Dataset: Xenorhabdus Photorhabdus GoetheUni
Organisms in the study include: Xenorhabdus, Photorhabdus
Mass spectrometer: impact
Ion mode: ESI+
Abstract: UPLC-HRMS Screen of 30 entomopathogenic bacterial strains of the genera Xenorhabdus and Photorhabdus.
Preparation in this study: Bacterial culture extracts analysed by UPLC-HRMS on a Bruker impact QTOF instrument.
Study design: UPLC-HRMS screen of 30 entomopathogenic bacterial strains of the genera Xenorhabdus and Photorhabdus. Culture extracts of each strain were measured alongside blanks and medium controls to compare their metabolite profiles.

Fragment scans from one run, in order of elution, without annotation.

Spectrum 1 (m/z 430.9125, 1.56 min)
dominant: 149.022 244.130
intermediate: 102.125 136.099 147.076 157.082 261.123 312.169 329.175 338.091

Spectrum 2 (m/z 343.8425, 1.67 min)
dominant: 110.069
intermediate: 129.101 130.083 244.167
minor: 111.073 120.080 130.064 240.125 288.149 341.179

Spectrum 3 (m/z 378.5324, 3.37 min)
dominant: 110.070 116.068 129.102 136.076 186.123 233.128 261.124 374.857 375.193 376.187

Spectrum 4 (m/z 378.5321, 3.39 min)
dominant: 129.100 233.127 244.164
intermediate: 130.048 186.123 216.096 249.101 251.150 273.147 376.185

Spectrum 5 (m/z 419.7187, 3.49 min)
dominant: 149.023
intermediate: 110.070 129.101 136.075
minor: 101.070 130.049 143.116 150.024 226.119 400.228

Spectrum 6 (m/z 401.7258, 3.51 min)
dominant: 244.129
intermediate: 130.049 136.074 147.075 227.103 245.133 299.207 396.261
minor: 183.149 261.123

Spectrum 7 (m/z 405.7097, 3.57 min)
dominant: 136.074 244.130
intermediate: 129.101 147.076 181.097 245.132 405.710
minor: 130.049 147.043 292.129

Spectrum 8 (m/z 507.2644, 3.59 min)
dominant: 110.070 244.165 507.266
intermediate: 129.101 147.112 248.151 266.163
minor: 226.155 244.127 377.192

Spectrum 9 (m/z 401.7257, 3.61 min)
dominant: 136.075
intermediate: 110.069 129.101 147.074 244.128
minor: 119.048 120.079 130.049 147.044 181.098

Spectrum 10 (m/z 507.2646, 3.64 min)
dominant: 507.266
intermediate: 110.070 244.165
minor: 129.100 147.113 226.154 244.129 266.162 371.686 395.204

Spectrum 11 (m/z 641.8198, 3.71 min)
dominant: 314.172 641.823
intermediate: 217.118 269.107 485.240 485.743 533.766
minor: 315.176 534.266 573.312

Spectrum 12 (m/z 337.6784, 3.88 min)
dominant: 143.117 244.129
intermediate: 130.049 147.076 171.113 227.103 233.128 245.132 261.123
minor: 136.074

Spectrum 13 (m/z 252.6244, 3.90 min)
dominant: 110.070 120.079
intermediate: 103.052 121.082 130.064 130.085
minor: 129.101 147.112 156.077 166.061

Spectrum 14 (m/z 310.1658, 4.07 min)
dominant: 104.051 244.165
intermediate: 120.079 129.101 130.085 147.112 217.134 226.155 245.127 245.168

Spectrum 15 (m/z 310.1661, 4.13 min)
dominant: 104.051 244.165
intermediate: 120.079 129.101 130.085 147.112 217.133 226.155 245.128 245.169

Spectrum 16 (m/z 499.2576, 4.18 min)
dominant: 217.118 314.171
intermediate: 211.145 244.128 315.173 328.679 390.751 474.211 475.210 490.253

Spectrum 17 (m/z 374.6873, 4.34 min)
dominant: 167.081 244.165
intermediate: 104.051 147.112 185.092 215.085 217.133 233.095 245.149 245.168

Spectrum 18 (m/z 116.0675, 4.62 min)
dominant: 103.053
intermediate: 104.056 105.043 106.047
minor: 101.973

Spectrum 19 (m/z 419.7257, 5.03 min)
dominant: 230.113
intermediate: 155.080 183.149 213.087 217.133 245.128 337.223 365.218
minor: 231.117 399.203

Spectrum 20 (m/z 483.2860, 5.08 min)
dominant: 215.139
intermediate: 211.144
minor: 183.149 216.142 308.196 316.187 417.740 474.282 474.781 483.287

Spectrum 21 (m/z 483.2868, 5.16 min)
dominant: 215.139
intermediate: 211.144 474.282
minor: 183.149 216.142 308.197 316.187 417.739 474.782 483.287

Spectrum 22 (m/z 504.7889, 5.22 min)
dominant: 230.113
minor: 133.059 213.087 226.118 231.116 325.186 329.181 339.202 468.245 504.790

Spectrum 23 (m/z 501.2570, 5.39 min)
dominant: 230.113
intermediate: 116.069
minor: 133.060 213.087 231.116 233.128 261.123 337.223 365.218 501.258

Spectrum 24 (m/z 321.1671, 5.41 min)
dominant: 116.069
intermediate: 110.071 120.078 130.064 157.080 202.105 256.148 263.142 282.196 285.276

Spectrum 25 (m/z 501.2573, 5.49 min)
dominant: 116.069
intermediate: 136.074 173.128 215.139 229.155 230.113 453.246
minor: 117.072 201.123 340.162

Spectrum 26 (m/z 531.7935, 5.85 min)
dominant: 215.139
intermediate: 116.069 183.113 183.149 211.143 229.154 308.196 326.208 409.243 417.740

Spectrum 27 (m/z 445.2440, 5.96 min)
dominant: 136.074 229.154 235.144 263.139 383.228 399.202
intermediate: 155.080 217.133 245.128 286.176

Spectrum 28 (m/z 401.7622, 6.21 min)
dominant: 110.070 116.069 251.149
intermediate: 117.072 183.149 211.145 223.157 229.155 362.181 364.232

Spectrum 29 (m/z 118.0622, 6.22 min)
dominant: 118.063
minor: 96.989 108.011 114.111 115.094 116.047

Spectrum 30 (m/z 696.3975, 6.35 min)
dominant: 229.156 230.113 244.129
intermediate: 116.070 120.079 211.145 215.138 245.113 326.208 344.181

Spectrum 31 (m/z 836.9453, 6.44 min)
dominant: 230.113 344.181 725.419 821.418 822.419 836.955
intermediate: 215.138 229.154 244.128 245.113

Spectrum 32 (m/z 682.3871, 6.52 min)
dominant: 360.191
intermediate: 229.154 263.138 361.194 653.361
minor: 230.114 326.208 453.243 635.353 654.367

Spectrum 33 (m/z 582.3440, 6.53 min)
dominant: 116.069 229.154 244.129 360.192
intermediate: 120.078 215.136 230.113 245.117 337.220 582.340

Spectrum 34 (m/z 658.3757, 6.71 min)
dominant: 245.113
intermediate: 246.115 414.219 523.817 573.352 573.852 583.321 658.379
minor: 524.316 584.327

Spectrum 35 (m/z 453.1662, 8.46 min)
dominant: 453.172
intermediate: 107.966 116.068 124.082 133.066 133.086 175.956 177.111 245.028 366.109

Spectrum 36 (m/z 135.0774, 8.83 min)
dominant: 105.068
intermediate: 105.040 106.072 107.084 109.062 118.063 119.060 120.043 126.959
minor: 109.974

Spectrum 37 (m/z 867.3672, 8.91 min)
dominant: 453.167
intermediate: 437.191 454.170
minor: 131.086 133.085 177.113 438.197 455.168

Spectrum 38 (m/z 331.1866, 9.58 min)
dominant: 276.159 279.053 331.187
intermediate: 161.096 162.102 166.056 167.062 223.122 277.165 311.265

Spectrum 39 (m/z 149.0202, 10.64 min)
dominant: 121.028 122.030 149.021
intermediate: 95.064 98.972 102.089 111.040 112.957 119.087 132.100

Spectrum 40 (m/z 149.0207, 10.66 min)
dominant: 121.038 149.022
intermediate: 103.954 105.068 124.039 135.027
minor: 98.962 102.077 109.074 118.063

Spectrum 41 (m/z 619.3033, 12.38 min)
dominant: 619.305
intermediate: 119.084
minor: 120.087 243.103 311.169 312.170 337.307 601.295 602.298 603.295

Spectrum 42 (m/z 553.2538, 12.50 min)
dominant: 553.256
intermediate: 119.084 120.087
minor: 133.063 134.067 135.079 263.128 264.132 419.181 532.275

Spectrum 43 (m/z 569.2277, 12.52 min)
dominant: 569.230
intermediate: 158.963 226.952
minor: 107.966 129.052 133.086 177.112 185.080 362.923 371.226

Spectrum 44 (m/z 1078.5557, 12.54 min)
dominant: 119.085 353.267 531.270
intermediate: 115.073 158.956 423.176 477.179 483.329 532.279 553.251

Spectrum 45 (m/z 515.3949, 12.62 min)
dominant: 350.258 350.760
intermediate: 185.079 231.140 515.398
minor: 226.953 327.199 351.261 352.254 444.221

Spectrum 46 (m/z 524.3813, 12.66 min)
dominant: 95.083 129.987 133.084 239.237 301.211 313.274 327.201 353.266 359.242 405.215

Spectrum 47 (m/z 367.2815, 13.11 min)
dominant: 184.888 367.280
intermediate: 95.082 157.085 196.860 207.211 251.121 258.009 281.055 363.196

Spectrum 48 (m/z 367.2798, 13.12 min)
dominant: 367.279
intermediate: 97.093 107.964 130.991 151.097 158.964 184.888 226.955 256.088 363.279

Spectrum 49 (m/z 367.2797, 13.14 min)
dominant: 367.281
intermediate: 95.082 107.966 152.098 184.888 268.982 302.207
minor: 151.095 158.962 166.985

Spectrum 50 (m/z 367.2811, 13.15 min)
dominant: 367.278
intermediate: 149.130 151.095 180.066 184.892 228.098 255.084 298.883 301.213 302.217

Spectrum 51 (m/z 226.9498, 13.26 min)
dominant: 96.936
intermediate: 97.942 114.948 121.064 126.970 131.966 137.962 138.968 141.935 143.959

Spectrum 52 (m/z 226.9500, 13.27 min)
dominant: 96.936 137.963
intermediate: 111.966 127.973 138.963 141.933 143.956 147.045 155.974 159.946

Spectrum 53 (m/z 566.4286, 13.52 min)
dominant: 226.951 387.278
intermediate: 254.144 294.940 362.926 387.775 388.275 430.911
minor: 386.277 388.773

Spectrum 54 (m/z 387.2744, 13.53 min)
dominant: 184.888 241.022 255.141 385.290 387.274
intermediate: 109.100 129.988 149.021 185.890 254.147

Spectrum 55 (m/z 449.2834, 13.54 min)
dominant: 107.965 158.967 226.951 243.939 381.296
intermediate: 133.085 147.100 177.013 242.927 445.365

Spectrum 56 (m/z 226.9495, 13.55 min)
dominant: 96.936
intermediate: 114.948 127.973 137.966 139.969 155.973
minor: 109.965 113.938 145.087 177.954

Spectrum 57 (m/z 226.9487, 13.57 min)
dominant: 96.936 97.943 137.963
intermediate: 114.947 116.962 121.063 124.943 128.936 141.936 225.137

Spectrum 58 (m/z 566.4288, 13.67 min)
dominant: 387.277 388.274
intermediate: 255.142 267.268 341.304 387.776 388.774 415.234 433.246 507.283

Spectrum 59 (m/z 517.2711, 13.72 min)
dominant: 381.298
intermediate: 141.116 157.083 158.964 226.953 382.300
minor: 107.966 151.095 211.970 515.381

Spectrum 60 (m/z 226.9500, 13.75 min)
dominant: 96.935 97.941 114.947 137.962 155.974
intermediate: 99.005 120.971 125.955 144.079 165.053

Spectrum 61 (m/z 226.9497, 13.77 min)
dominant: 96.935 121.066 127.973 137.964 155.974
intermediate: 130.064 132.957 141.933 143.960 159.945

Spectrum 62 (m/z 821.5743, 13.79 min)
dominant: 119.084 141.112
intermediate: 112.085 681.471 722.498
minor: 120.087 142.115 226.952 682.476 723.500

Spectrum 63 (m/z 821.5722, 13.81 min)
dominant: 119.084 141.112
intermediate: 112.086 681.471 722.499
minor: 142.115 226.950 679.456 682.476 723.501

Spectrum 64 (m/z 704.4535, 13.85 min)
dominant: 704.457
intermediate: 119.084 120.088 226.951
minor: 121.091 135.078 158.964 362.926 430.914 683.479

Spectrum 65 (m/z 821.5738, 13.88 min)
dominant: 119.084 141.112
intermediate: 112.085 681.471 722.499
minor: 98.069 120.087 142.115 682.475 723.504

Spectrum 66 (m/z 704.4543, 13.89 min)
dominant: 119.084 704.458
intermediate: 120.088
minor: 121.091 129.053 135.078 158.964 226.951 362.927 683.476

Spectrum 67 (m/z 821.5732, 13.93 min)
dominant: 119.084 141.112
intermediate: 112.085 681.472 722.499
minor: 98.070 142.115 679.456 682.475 723.502

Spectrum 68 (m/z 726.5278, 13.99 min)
dominant: 119.084
intermediate: 120.088 681.474
minor: 111.042 129.054 135.080 413.326 682.476 722.431 726.530

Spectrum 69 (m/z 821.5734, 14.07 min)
dominant: 119.084 141.112
intermediate: 112.085 681.472 722.499
minor: 98.069 120.088 142.115 682.474 723.502

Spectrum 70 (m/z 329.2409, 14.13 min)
dominant: 326.380 329.242
intermediate: 105.031 109.099 117.088 149.058 286.281 326.338 327.136 327.245

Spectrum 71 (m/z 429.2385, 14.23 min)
dominant: 158.964 226.951
minor: 133.084 184.889 267.113 311.293

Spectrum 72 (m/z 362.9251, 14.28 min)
dominant: 158.964
intermediate: 184.889 226.950 361.149
minor: 107.069 141.112 163.074 182.894 360.321 361.323

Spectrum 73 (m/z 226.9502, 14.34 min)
dominant: 96.935
intermediate: 98.961 99.967 114.949 116.971 127.973 137.962 138.962 155.971 224.233

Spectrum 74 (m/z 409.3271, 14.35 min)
dominant: 135.002 195.122 407.226 409.328
intermediate: 133.083 134.097 184.888 301.143 396.419 407.352

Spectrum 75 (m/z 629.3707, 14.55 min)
dominant: 629.372
intermediate: 119.085 283.263 496.270 552.329 608.395
minor: 133.084 226.950 440.207 625.307

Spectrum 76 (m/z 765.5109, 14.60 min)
dominant: 119.084 141.112
intermediate: 112.086 625.409 666.435
minor: 98.069 120.087 142.115 226.951 667.438

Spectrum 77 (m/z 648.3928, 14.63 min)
dominant: 119.083 226.951 648.394
intermediate: 106.949 158.964 164.920 242.925 243.941 265.963 362.925

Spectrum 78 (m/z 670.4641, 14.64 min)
dominant: 119.084 226.951 265.962 311.294 629.371
intermediate: 158.965 283.264 312.297 666.641 667.644

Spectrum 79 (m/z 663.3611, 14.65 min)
dominant: 226.952 311.295 591.496 592.499
intermediate: 129.986 158.965 252.877 265.964 312.299 320.865

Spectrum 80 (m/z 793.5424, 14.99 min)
dominant: 141.112
intermediate: 112.085 119.084 694.467
minor: 133.064 142.115 385.294 517.351 651.425 695.470

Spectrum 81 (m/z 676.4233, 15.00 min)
dominant: 676.425
intermediate: 119.084
minor: 120.087 135.079 226.952 239.236 240.240 386.299 387.300 419.183

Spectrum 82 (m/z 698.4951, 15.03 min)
dominant: 119.084 226.951
intermediate: 111.043 135.079 158.964 239.237 362.925 385.294 430.912 519.367
